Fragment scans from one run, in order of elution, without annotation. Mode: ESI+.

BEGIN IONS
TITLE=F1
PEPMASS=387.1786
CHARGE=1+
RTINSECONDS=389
81.0704 7
95.0859 9
107.0857 7
109.0651 8
119.0856 7
135.0805 7
359.1572 7
369.1730 13
369.2430 8
387.1773 100
END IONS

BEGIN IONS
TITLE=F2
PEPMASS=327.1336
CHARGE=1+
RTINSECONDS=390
223.0992 19
236.1070 20
237.1389 19
238.1236 41
266.1178 29
281.1283 34
282.1123 40
309.1226 34
310.1070 35
327.1324 100
END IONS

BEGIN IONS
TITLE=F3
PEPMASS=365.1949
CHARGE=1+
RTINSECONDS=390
95.0862 10
107.0858 10
109.0650 9
123.0807 9
135.0806 8
145.0646 10
161.0960 10
329.1741 10
347.1839 14
365.1940 100
END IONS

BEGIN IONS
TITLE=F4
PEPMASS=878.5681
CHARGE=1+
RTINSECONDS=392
86.0972 7
132.9374 5
396.2222 6
400.3616 5
484.4587 5
636.4048 9
680.4296 17
779.4963 13
870.3156 5
878.5668 100
END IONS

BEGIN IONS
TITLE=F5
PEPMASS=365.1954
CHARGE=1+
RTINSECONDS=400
81.0704 11
95.0495 9
95.0859 10
119.0859 11
123.0809 9
135.0802 11
145.1014 11
329.1749 11
347.1852 24
365.1939 100
END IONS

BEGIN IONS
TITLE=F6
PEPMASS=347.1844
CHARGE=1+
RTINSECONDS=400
119.0857 9
131.0491 13
187.1119 14
201.0908 9
255.1149 11
283.1694 9
297.1226 11
329.1384 9
329.1753 25
347.1835 100
END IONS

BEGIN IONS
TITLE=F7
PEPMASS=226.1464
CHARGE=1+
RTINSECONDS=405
148.1116 8
151.1120 5
177.0903 6
180.0807 8
180.1381 17
194.1173 9
198.0906 6
209.1536 11
211.1229 100
226.1458 83
END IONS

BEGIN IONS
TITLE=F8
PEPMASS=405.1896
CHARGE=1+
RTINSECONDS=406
95.0860 6
99.0446 7
107.0859 7
109.1014 6
133.1014 6
135.0805 7
341.1749 6
361.2000 6
387.1811 13
405.1879 100
END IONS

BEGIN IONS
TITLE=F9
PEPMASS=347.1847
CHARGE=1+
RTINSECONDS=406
95.0860 14
107.0859 10
119.0861 11
121.1014 13
131.0491 12
283.1694 12
311.1646 11
329.1747 22
330.2428 13
347.1831 100
END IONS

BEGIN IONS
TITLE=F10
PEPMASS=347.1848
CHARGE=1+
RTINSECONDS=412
107.0861 11
109.0651 9
145.1010 14
157.1010 9
283.1699 13
301.1791 10
311.1642 10
329.1394 9
329.1748 26
347.1834 100
END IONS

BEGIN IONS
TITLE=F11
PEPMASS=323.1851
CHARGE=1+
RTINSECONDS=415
109.0650 30
111.0808 30
123.0806 32
181.1222 33
205.1223 77
245.1536 47
263.1642 100
287.1630 28
305.1751 48
323.1838 72
END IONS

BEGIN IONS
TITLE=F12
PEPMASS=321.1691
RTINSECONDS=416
107.0857 13
109.0650 11
135.0806 11
163.0757 11
185.0807 15
257.1538 17
275.1639 13
285.1488 15
303.1593 37
321.1681 100
END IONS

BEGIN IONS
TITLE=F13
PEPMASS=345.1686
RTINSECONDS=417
105.0704 5
107.0859 6
119.0859 5
133.1016 5
135.0807 5
159.1171 5
285.1494 5
299.1651 5
327.1591 13
345.1681 100
END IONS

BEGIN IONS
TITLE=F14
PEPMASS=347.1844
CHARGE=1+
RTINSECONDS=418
105.0701 7
107.0859 8
109.0651 7
269.1541 8
283.1696 8
301.1806 7
311.1640 7
329.1401 8
329.1745 14
347.1831 100
END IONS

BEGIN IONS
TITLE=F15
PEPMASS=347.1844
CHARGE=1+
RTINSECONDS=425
107.0858 8
119.0856 7
145.1013 7
161.1326 10
185.1317 6
301.1805 6
311.1643 7
329.1737 14
329.2121 8
347.1835 100
END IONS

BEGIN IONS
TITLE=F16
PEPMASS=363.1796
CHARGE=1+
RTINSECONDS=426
95.0859 7
107.0858 9
119.0858 8
133.1013 7
145.1011 8
163.1115 9
299.1645 8
327.1592 8
345.1693 17
363.1784 100
END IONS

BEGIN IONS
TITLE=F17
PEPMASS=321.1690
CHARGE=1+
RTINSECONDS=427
107.0858 10
109.0652 10
119.0858 11
133.1010 10
257.1541 12
261.1478 11
275.1648 12
285.1492 12
303.1589 27
321.1678 100
END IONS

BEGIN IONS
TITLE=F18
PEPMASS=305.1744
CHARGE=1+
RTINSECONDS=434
105.0337 31
109.0652 26
167.0704 29
189.1275 39
199.1123 26
201.1272 31
241.1584 81
263.1643 35
287.1647 64
305.1736 100
END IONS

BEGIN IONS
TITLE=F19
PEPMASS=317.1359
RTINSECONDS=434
134.0601 4
152.0705 7
229.1335 100
243.1499 5
255.1493 14
257.1283 43
271.1439 43
289.1544 51
299.1384 31
317.1381 25
END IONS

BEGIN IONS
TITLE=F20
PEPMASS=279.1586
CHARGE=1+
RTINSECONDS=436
173.1324 21
177.0910 72
195.1014 60
201.1274 28
215.1429 27
219.1372 28
233.1535 69
243.1383 22
261.1469 33
279.1567 100
END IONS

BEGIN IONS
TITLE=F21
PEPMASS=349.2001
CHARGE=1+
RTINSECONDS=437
95.0860 40
107.0858 18
109.1015 18
119.0857 16
123.0805 39
137.0963 17
145.1012 16
313.1792 26
331.1901 34
349.1991 100
END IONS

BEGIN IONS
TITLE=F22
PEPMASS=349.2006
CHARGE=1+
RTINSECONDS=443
95.0861 29
107.0859 20
109.1017 14
123.0806 36
151.0756 13
161.0961 14
313.1804 15
331.1530 18
331.1906 33
349.1993 100
END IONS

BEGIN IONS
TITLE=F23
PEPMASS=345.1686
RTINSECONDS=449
93.0702 6
95.0861 6
107.0857 6
157.1013 6
187.1123 6
217.0844 6
287.1263 9
299.1646 8
327.1598 12
345.1680 100
END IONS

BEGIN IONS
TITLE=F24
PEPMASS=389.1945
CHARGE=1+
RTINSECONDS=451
81.0704 11
107.0859 10
109.0652 12
109.1016 12
119.0859 9
133.1012 10
135.0803 9
233.1540 14
371.1844 16
389.1935 100
END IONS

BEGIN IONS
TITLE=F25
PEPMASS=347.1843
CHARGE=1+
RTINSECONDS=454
107.0858 9
145.1013 12
269.1532 10
283.1704 9
301.1792 10
306.1103 12
311.1639 10
329.1735 15
329.2113 9
347.1829 100
END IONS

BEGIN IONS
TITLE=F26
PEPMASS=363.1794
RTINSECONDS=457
93.0706 13
95.0858 14
99.0444 11
107.0860 11
109.1015 10
119.0859 11
123.0805 15
135.0808 12
345.1684 23
363.1776 100
END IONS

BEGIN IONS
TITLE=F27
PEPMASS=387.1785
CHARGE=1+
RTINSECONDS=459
95.0861 7
107.0859 6
119.0860 7
121.1013 6
209.0806 12
269.1283 8
306.1778 11
369.1679 13
369.2075 7
387.1777 100
END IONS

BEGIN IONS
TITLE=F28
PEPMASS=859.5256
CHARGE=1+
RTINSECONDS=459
508.3147 7
552.3367 5
606.3880 3
617.3629 4
651.4064 6
656.0778 3
661.3934 5
750.4738 17
760.4568 11
859.5258 100
END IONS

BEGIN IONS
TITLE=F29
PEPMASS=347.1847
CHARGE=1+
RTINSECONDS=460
101.0603 27
105.0702 17
107.0858 15
129.0548 16
133.1013 15
159.1168 15
315.1206 20
329.1747 22
329.2121 17
347.1838 100
END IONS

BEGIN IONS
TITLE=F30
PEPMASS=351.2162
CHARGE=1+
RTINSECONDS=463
95.0861 48
111.0806 35
131.0493 67
149.0962 44
161.1324 40
273.1485 40
287.2006 49
315.1962 45
333.2060 35
351.2141 100
END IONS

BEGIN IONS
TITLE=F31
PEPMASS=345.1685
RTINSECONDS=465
107.0862 11
119.0857 13
121.1014 12
135.0805 10
161.0960 15
271.0873 13
285.1494 13
327.1597 17
327.1966 11
345.1675 100
END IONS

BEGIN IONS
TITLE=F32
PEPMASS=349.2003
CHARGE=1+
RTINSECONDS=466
91.0548 52
105.0702 87
133.1013 57
143.0856 75
147.1168 91
183.1169 62
185.1324 73
249.1639 54
267.1743 50
349.1994 100
END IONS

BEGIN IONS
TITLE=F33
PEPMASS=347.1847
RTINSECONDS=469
85.0290 13
93.0705 13
107.0859 12
135.0806 12
145.1013 12
159.1172 11
183.1175 11
301.1799 11
329.1743 22
347.1838 100
END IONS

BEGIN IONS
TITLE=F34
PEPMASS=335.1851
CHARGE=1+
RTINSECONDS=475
95.0860 42
107.0859 23
123.0808 24
133.1011 22
195.1012 29
233.1170 30
271.1694 49
299.1642 46
317.1746 65
335.1833 100
END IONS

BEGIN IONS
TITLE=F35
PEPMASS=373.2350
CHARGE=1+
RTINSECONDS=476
93.0702 8
95.0859 10
107.0857 11
119.0858 10
121.1012 7
133.1010 8
159.0439 11
313.1440 8
355.1903 12
373.2358 100
END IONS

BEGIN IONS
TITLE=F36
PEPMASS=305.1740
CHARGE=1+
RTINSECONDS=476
137.0962 12
151.0755 13
175.0752 20
189.1274 21
205.1217 14
231.1372 17
245.1531 12
259.1697 12
287.1645 29
305.1735 100
END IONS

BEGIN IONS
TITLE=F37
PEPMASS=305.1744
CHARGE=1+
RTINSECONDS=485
95.0859 11
107.0861 10
109.0651 11
109.1017 9
157.1017 9
159.1166 10
245.1519 10
259.1696 10
287.1643 20
305.1729 100
END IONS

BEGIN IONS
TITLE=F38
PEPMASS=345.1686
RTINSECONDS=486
107.0860 10
119.0859 13
135.0804 13
163.0757 11
285.1495 11
299.1643 15
301.1760 12
327.1588 20
327.1955 15
345.1676 100
END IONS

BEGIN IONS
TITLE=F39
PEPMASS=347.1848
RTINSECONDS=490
93.0707 15
95.0860 14
101.0603 15
105.0701 17
107.0858 17
119.0859 16
133.1012 16
187.1116 28
329.1744 26
347.1838 100
END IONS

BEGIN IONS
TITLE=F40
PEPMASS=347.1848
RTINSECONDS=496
81.0705 21
93.0704 23
95.0861 20
101.0602 30
105.0702 21
107.0859 21
129.0549 20
133.1013 23
329.1742 32
347.1837 100
END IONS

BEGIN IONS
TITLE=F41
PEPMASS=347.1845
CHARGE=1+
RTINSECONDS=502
93.0702 15
105.0701 12
107.0858 18
121.1017 15
123.0806 12
145.1011 13
287.1648 13
301.1809 16
329.1749 26
347.1836 100
END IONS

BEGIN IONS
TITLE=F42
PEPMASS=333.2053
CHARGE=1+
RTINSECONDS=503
105.0702 16
107.0863 17
109.1015 17
119.0858 20
121.1013 19
287.2002 17
297.1852 17
315.1591 19
315.1959 22
333.2040 100
END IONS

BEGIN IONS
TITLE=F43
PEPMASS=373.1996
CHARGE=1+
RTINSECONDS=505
81.0704 6
105.0704 6
107.0859 6
119.0857 6
135.0804 7
149.0962 5
159.0807 6
327.1957 6
355.1902 11
373.1993 100
END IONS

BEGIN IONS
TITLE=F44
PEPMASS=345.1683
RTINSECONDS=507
81.0704 10
95.0859 12
105.0702 9
107.0860 10
109.1014 10
123.0810 11
135.0805 12
327.1581 16
327.1956 11
345.1674 100
END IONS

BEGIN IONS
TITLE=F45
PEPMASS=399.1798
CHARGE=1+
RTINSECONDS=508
81.0704 27
93.0703 19
99.0445 24
107.0859 22
133.1011 32
147.1171 21
157.1013 24
175.1120 25
381.2049 23
399.1757 100
END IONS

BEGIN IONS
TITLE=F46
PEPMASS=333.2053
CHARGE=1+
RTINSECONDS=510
81.0705 14
93.0704 15
107.0859 16
119.0857 14
133.1012 14
147.1168 14
269.1902 20
287.2006 27
315.1957 26
333.2040 100
END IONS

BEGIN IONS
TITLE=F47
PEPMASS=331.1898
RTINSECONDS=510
81.0705 11
93.0704 11
95.0859 12
113.0600 23
119.0855 11
135.0805 13
285.1855 12
299.1399 12
313.1797 23
331.1891 100
END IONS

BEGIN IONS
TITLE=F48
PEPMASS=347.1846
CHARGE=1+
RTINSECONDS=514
81.0704 12
107.0858 14
123.0804 13
135.0804 13
145.1013 14
287.1649 17
301.1801 13
311.1639 13
329.1748 36
347.1832 100
END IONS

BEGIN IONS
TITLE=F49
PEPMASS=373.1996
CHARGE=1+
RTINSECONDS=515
93.0704 6
95.0860 7
105.0704 6
107.0859 7
109.0652 8
121.1012 7
129.1026 11
133.1015 7
355.1896 10
373.1986 100
END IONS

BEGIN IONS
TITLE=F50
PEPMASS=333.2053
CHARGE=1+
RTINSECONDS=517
93.0706 21
95.0858 19
107.0860 20
119.0862 22
133.1010 27
159.1167 21
297.1854 21
315.1586 20
315.1954 37
333.2044 100
END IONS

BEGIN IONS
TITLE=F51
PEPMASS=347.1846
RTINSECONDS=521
93.0705 17
95.0862 17
107.0859 20
119.0857 23
121.1016 18
133.1012 18
135.0807 19
145.1012 17
329.1751 39
347.1839 100
END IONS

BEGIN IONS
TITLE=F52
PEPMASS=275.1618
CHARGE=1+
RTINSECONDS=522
105.0701 14
107.0858 12
119.0857 12
145.1014 12
161.0960 12
215.1072 13
215.1433 14
229.1227 12
257.1541 21
275.1626 100
END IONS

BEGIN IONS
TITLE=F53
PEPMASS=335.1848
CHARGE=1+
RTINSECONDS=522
95.0862 17
107.0857 14
109.1015 12
119.0858 12
133.1013 11
271.1696 11
299.1648 14
317.1747 20
317.2119 18
335.1834 100
END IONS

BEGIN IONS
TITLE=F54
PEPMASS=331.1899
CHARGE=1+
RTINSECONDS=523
95.0861 17
107.0859 17
111.0807 18
145.1013 17
159.1167 16
187.1485 17
268.1327 31
313.1798 27
313.2169 21
331.1890 100
END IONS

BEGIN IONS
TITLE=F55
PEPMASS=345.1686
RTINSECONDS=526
107.0858 11
119.0858 13
133.1015 15
135.0807 11
159.1167 12
229.1224 11
285.1492 12
309.1492 12
327.1580 19
345.1670 100
END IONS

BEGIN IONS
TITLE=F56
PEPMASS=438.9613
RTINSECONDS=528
95.0862 3
107.0857 3
240.9539 16
352.9625 6
369.9424 32
371.9382 100
398.9502 10
418.9553 54
419.0131 3
438.9621 9
END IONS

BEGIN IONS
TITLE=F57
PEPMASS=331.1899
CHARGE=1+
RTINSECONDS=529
95.0860 19
119.0858 17
121.1012 16
145.1012 16
187.1481 35
253.1950 36
271.2043 19
313.1797 34
313.2166 22
331.1890 100
END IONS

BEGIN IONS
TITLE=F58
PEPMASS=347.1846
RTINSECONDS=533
95.0860 13
105.0702 16
107.0858 14
121.1016 12
123.0805 12
157.1010 13
283.1694 12
311.1644 12
329.1749 23
347.1833 100
END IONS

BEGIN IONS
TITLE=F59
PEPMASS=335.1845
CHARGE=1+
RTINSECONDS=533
95.0860 32
145.1011 23
149.0596 59
163.0753 24
257.1541 30
271.1699 37
281.1536 24
299.1644 44
317.1748 33
335.1828 100
END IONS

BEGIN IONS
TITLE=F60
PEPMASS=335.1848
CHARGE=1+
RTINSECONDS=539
95.0860 90
123.0806 26
195.1016 55
203.1066 37
257.1526 27
271.1694 91
281.1540 27
299.1648 97
317.1746 83
335.1830 100
END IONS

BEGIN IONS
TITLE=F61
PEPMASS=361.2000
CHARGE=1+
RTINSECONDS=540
81.0707 12
93.0705 11
95.0859 14
119.0857 12
121.1012 13
127.0391 16
135.0807 12
145.1015 11
259.1326 18
361.1994 100
END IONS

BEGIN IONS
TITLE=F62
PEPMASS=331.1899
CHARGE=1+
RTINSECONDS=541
81.0704 21
93.0705 21
95.0860 28
105.0702 20
107.0859 22
121.1015 21
267.1740 24
295.2276 24
313.1840 24
331.1888 100
END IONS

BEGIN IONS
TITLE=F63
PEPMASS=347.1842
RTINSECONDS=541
107.0857 6
119.0857 5
145.1012 6
187.1118 23
229.1221 15
269.1544 5
287.1656 7
311.1643 7
329.1756 12
347.1831 100
END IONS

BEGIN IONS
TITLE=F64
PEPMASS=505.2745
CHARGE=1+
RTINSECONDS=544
133.0236 100
187.0704 11
275.1227 45
END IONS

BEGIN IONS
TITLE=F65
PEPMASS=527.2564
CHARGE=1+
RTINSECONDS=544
133.0237 100
187.0705 29
243.0578 9
275.1227 45
297.1053 8
297.1437 3
385.1573 12
439.2037 3
527.2563 9
END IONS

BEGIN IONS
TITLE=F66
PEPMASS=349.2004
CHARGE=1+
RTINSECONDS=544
93.0705 39
95.0861 49
105.0704 44
107.0859 46
133.1013 38
135.0804 41
143.0855 38
149.0960 41
313.1801 39
349.1983 100
END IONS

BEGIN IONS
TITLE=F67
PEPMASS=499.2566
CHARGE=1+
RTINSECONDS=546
127.0064 4
145.0172 39
163.0277 100
181.0383 19
217.0748 11
233.0694 33
251.0799 20
269.1053 7
287.1163 52
305.1277 13
END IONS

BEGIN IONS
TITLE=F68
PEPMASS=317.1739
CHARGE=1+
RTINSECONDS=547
93.0704 7
107.0858 7
121.1015 7
125.0964 7
203.1069 16
203.1433 12
271.1696 14
281.1535 8
299.1645 21
317.1731 100
END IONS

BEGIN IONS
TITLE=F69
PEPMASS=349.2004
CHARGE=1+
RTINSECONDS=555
93.0704 70
95.0860 71
105.0702 100
119.0857 70
133.1014 74
135.0805 84
151.0754 84
163.0754 70
313.1799 68
349.1977 81
END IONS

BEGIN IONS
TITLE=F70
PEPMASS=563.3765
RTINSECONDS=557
100.1125 12
196.0943 25
207.1107 4
261.1939 3
305.1831 33
323.1946 10
390.2719 3
436.2780 100
END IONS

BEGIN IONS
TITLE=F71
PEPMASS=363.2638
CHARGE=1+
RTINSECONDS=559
95.0860 27
101.0350 18
107.0858 20
109.1016 20
119.0857 26
123.0806 18
133.1014 29
215.1796 19
267.2112 20
363.2624 100
END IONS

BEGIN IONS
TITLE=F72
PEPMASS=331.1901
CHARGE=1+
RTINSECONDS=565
105.0338 21
107.0858 19
203.1067 43
205.1222 18
215.1068 30
253.1584 16
271.1682 25
295.1690 37
313.1799 59
331.1878 100
END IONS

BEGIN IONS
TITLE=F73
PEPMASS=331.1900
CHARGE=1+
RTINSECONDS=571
81.0705 40
93.0703 28
121.1013 57
139.1117 100
151.0753 73
175.0154 52
203.1068 31
295.2269 38
313.1808 39
331.1883 87
END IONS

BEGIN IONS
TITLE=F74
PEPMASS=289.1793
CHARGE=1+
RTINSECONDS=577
95.0861 13
105.0702 10
119.0857 13
133.1011 12
145.1013 14
151.1117 29
229.1587 10
243.1741 11
271.1692 24
289.1785 100
END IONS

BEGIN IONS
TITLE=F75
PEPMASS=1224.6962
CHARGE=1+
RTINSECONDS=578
275.1388 41
332.1967 10
360.1915 100
445.2445 72
544.3123 21
601.3322 7
714.4197 7
799.4728 12
END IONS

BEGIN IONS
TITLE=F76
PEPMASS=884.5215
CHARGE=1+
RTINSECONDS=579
168.0066 4
275.1388 54
318.2513 4
332.1964 6
360.1914 100
445.2448 73
503.9193 4
544.3153 23
601.3320 4
714.4209 10
END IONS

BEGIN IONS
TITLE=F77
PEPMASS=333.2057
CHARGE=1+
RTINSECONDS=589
81.0704 19
95.0860 33
107.0859 21
119.0857 26
121.1013 26
123.0805 27
135.0803 21
149.0959 25
315.1952 32
333.2048 100
END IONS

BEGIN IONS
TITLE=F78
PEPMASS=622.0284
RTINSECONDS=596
83.0497 7
93.0702 6
95.0860 8
109.1014 8
133.1016 7
184.0737 15
350.3811 6
487.7487 6
540.0073 12
622.0300 100
END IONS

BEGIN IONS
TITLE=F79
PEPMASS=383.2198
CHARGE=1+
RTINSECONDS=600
81.0705 6
93.0705 6
95.0861 8
107.0857 9
109.1014 6
119.0857 6
121.1014 6
133.1013 7
149.0962 7
383.2202 100
END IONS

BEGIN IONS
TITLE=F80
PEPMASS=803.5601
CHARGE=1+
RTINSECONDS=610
100.1123 10
283.2015 5
305.1825 11
322.2097 14
390.2739 10
436.2777 33
447.2936 6
545.3676 20
676.4620 100
803.5630 58
END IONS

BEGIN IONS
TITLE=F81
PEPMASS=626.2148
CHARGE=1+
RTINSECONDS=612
91.0579 65
223.0636 48
225.0430 35
268.9782 18
285.0096 66
299.0616 74
355.0699 100
359.0284 37
371.1012 26
429.0888 14
END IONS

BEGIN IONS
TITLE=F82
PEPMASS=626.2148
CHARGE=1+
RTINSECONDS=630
91.0579 61
223.0636 46
225.0429 33
268.9785 17
285.0095 57
299.0615 65
355.0698 100
359.0282 38
371.1011 27
373.0808 14
END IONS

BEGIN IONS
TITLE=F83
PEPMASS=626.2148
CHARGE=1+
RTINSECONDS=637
91.0579 62
223.0635 45
225.0428 34
268.9781 16
285.0093 58
299.0615 64
355.0697 100
359.0281 35
371.1010 24
429.0883 13
END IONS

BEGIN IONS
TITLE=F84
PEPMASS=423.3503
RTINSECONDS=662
247.1482 13
250.1349 15
255.2317 42
256.2350 100
274.0347 10
311.0425 8
326.0662 6
329.0541 7
380.9476 7
407.9718 8
END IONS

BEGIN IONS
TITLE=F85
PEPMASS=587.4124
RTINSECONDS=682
455.2225 19
481.2031 7
482.2103 7
483.2180 17
484.2272 8
496.1892 8
511.2130 32
527.2072 15
543.2386 15
587.4125 100
END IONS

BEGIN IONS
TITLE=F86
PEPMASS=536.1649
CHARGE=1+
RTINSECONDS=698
91.0578 13
149.0449 18
167.0554 26
239.0947 7
281.0508 15
283.0301 8
299.0616 100
344.9764 16
359.0283 8
415.0367 10
END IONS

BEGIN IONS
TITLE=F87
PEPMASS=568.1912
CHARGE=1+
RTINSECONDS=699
91.0579 44
167.0555 19
223.0636 30
225.0429 21
237.0792 84
281.0507 13
285.0095 36
299.0616 100
355.0698 62
371.1010 16
END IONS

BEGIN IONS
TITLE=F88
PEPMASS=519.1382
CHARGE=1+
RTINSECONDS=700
91.0578 16
149.0450 22
167.0554 33
239.0952 6
281.0507 13
283.0306 11
299.0617 100
344.9762 19
359.0272 9
415.0368 9
END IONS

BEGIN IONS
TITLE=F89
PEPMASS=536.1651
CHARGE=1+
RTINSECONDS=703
91.0579 13
149.0449 21
167.0554 28
239.0948 8
281.0508 15
283.0304 7
299.0616 100
344.9762 15
359.0285 8
415.0365 12
END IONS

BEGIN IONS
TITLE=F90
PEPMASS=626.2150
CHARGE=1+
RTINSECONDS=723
91.0578 62
223.0635 43
225.0426 33
268.9783 15
285.0095 57
299.0616 68
355.0696 100
359.0283 38
371.1004 25
429.0887 16
END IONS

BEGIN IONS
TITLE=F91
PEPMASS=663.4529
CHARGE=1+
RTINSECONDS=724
251.0476 2
327.0779 32
383.1405 46
439.2032 66
495.2657 100
551.3283 43
607.3909 23
663.4512 5
END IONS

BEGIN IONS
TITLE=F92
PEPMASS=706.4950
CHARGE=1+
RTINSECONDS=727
327.0782 12
383.1407 26
439.2033 56
495.2660 100
551.3286 57
607.3914 59
663.4532 32
END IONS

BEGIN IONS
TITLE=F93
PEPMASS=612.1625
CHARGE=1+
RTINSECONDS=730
91.0579 15
223.0636 37
225.0428 38
227.0220 8
281.0508 14
285.0096 18
297.0822 9
299.0616 100
355.0698 48
373.0807 7
END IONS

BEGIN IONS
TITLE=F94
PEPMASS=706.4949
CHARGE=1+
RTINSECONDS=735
91.0579 3
313.2310 3
327.0771 17
383.1403 33
439.2031 55
495.2657 100
551.3283 53
581.5074 2
607.3909 53
663.4528 24
END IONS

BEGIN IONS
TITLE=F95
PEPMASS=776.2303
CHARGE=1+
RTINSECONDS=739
91.0578 90
167.0554 28
223.0635 36
225.0426 33
285.0094 73
299.0615 97
355.0697 100
359.0281 66
371.1009 25
429.0884 23
END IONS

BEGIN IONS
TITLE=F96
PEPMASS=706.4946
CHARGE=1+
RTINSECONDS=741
276.8707 2
327.0780 13
383.1402 30
408.2607 3
439.2035 54
495.2657 100
551.3286 45
607.3915 48
663.4545 30
END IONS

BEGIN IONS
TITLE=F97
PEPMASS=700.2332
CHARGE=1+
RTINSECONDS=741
91.0580 54
223.0643 19
225.0439 16
264.2689 26
285.0103 47
299.0610 68
355.0699 100
359.0287 45
371.1003 20
429.0887 17
END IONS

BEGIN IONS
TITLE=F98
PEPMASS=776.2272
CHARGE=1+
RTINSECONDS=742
91.0579 81
167.0553 28
223.0636 29
225.0429 30
285.0096 62
299.0615 84
355.0699 100
357.0681 24
359.0283 61
371.1013 26
END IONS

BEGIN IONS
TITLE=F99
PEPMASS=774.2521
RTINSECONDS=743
91.0579 51
223.0638 16
225.0431 17
268.9783 13
285.0096 47
299.0616 56
355.0697 100
359.0281 46
371.1013 23
429.0889 22
END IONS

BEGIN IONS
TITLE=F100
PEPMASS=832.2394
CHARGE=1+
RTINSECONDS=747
91.0579 73
149.0447 29
167.0555 39
221.0838 25
225.0429 25
239.0950 64
285.0094 44
299.0613 100
355.0700 98
359.0279 33
END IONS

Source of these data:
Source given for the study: environmental samples
Acquired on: Q Exactive
Preparation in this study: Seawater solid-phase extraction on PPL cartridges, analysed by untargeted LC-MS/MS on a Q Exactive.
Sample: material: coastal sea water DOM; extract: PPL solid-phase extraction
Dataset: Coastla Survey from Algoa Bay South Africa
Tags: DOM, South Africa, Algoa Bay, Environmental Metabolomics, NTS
